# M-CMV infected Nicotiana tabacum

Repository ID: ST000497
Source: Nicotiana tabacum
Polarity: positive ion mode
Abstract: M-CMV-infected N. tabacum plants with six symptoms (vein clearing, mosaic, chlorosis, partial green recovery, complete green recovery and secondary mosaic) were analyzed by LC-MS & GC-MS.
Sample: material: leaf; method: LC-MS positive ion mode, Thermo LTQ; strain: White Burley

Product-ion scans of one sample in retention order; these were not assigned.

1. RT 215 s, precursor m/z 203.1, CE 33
158.9  10000, 185.2  5122, 184.2  948, 160.0  846, 167.8  500, 175.1  284
150.3  267, 186.1  218, 183.3  211, 156.0  208

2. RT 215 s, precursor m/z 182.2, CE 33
134.0  10000, 135.0  5498, 133.0  4578, 136.0  963, 162.0  339, 161.0  212
163.1  211

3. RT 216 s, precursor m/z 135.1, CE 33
135.0  10000, 88.9  255

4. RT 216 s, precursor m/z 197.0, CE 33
163.1  10000, 164.0  5459, 179.9  3992, 168.1  2111, 151.2  2092, 179.0  1970
178.1  1888, 169.1  1112, 169.9  939, 150.2  923

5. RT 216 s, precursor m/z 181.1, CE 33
134.0  10000, 133.0  6763, 135.1  2252, 132.1  562, 161.9  305, 160.8  252

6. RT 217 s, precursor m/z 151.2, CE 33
123.0  10000, 151.0  3423, 122.0  1432, 124.0  1240, 133.1  370, 132.0  272

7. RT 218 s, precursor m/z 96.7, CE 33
96.9  10000, 95.9  6206

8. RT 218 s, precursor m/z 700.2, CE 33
538.2  10000, 506.4  1394

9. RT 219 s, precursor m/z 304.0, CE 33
287.0  10000, 286.3  2291, 199.0  2219, 285.4  1180, 272.1  547, 270.9  500
111.1  251, 273.3  210

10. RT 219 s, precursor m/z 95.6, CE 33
95.9  10000, 94.8  5474

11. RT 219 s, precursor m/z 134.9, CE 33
135.0  10000, 89.0  1578, 106.9  65, 117.1  55

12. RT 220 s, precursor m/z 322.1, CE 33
305.3  10000
